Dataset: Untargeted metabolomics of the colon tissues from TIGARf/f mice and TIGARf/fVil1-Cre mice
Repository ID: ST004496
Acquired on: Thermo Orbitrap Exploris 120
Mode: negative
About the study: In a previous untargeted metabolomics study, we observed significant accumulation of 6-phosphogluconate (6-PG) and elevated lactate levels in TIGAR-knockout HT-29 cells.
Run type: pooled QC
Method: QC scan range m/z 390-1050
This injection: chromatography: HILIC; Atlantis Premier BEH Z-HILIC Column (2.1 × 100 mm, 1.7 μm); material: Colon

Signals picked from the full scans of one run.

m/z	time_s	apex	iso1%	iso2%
718.012	162	1.3e4	-	-
644.991	162	1.1e4	58	-
738.999	162	3.6e4	21	-
482.981	162	2.1e4	22	-
470.032	162	1.4e4	-	-
821.002	162	2.1e4	-	-
748.957	162	1.4e4	-	-
918.980	162	1.3e4	-	-
634.949	162	1.1e4	-	-
552.035	163	1.6e4	-	-
666.952	163	1.5e4	-	-
799.932	163	1.2e4	-	-
648.926	164	2.4e4	-	-
736.878	164	2.0e4	-	-
427.018	164	1.7e4	-	-
716.953	164	1.1e4	-	-
584.947	165	1.4e4	-	-
691.920	165	1.2e4	-	-
696.858	165	1.2e4	-	-
750.955	165	1.2e4	-	-
656.996	165	4.6e4	22	-
672.971	165	3.6e4	-	-
754.975	165	3.3e4	23	-
757.949	165	2.3e4	-	-
796.958	165	1.8e4	-	-
634.038	165	1.5e4	-	-
675.946	165	2.8e4	21	-
715.038	165	2.5e4	-	-
836.978	165	2.0e4	-	-
812.934	165	1.7e4	-	-
542.962	165	1.4e4	-	-
746.905	165	1.2e4	-	-
606.942	165	1.1e4	-	-
903.005	165	1.1e4	-	-
894.936	165	1.1e4	-	-
731.012	166	1.2e4	-	-
770.951	166	1.1e4	-	-
520.970	166	1.1e4	-	-
595.059	167	1.2e4	-	-
431.052	167	1.1e4	-	-
597.017	168	1.8e4	-	-
709.026	168	1.6e4	-	-
447.049	169	3.9e4	20	-
392.992	169	2.3e4	-	-
532.025	169	1.7e4	-	-
614.028	169	1.7e4	-	-
450.023	169	1.6e4	-	-
450.974	169	1.5e4	-	-
395.055	169	1.5e4	-	-
702.981	169	1.5e4	-	-
477.059	169	1.4e4	-	-
575.026	169	1.4e4	-	-
423.002	169	1.3e4	-	-
657.031	169	1.2e4	-	-
723.067	169	1.1e4	-	-
529.051	169	3.6e4	20	-
611.054	169	3.1e4	22	-
420.011	169	3.0e4	-	-
693.056	169	2.4e4	19	-
559.061	169	1.6e4	-	-
599.991	169	1.6e4	-	-
557.000	169	1.5e4	-	-
411.019	169	1.4e4	-	-
696.030	169	1.2e4	-	-
451.972	169	1.1e4	-	-
502.967	169	1.1e4	-	-
502.015	169	2.3e4	-	-
584.018	169	2.2e4	-	-
687.007	169	1.5e4	-	-
705.955	169	1.4e4	-	-
717.017	169	1.3e4	-	-
681.993	169	1.3e4	-	-
422.986	169	1.1e4	-	-
744.963	169	1.1e4	-	-
641.978	169	1.1e4	-	-
499.040	170	4.2e4	22	-
663.046	170	2.8e4	27	-
666.021	170	1.7e4	20	-
474.997	170	1.6e4	-	-
420.963	170	1.5e4	44	29
532.977	170	1.4e4	-	-
614.984	170	1.1e4	62	35
581.043	170	4.3e4	-	-
493.022	170	2.1e4	-	-
523.033	170	1.3e4	-	-
515.014	170	1.2e4	-	-
395.966	170	1.2e4	-	-
440.998	170	1.1e4	-	-
679.019	170	1.8e4	21	-
769.009	170	1.5e4	-	-
639.003	170	1.5e4	-	-
799.019	170	1.1e4	-	-
784.983	171	1.4e4	-	-
605.004	171	1.1e4	-	-
620.927	177	1.3e4	-	-
444.083	182	1.2e4	-	-
609.916	183	1.1e4	-	-
806.915	183	1.3e4	-	-
484.958	185	1.3e4	51	-
438.967	188	1.8e4	-	-
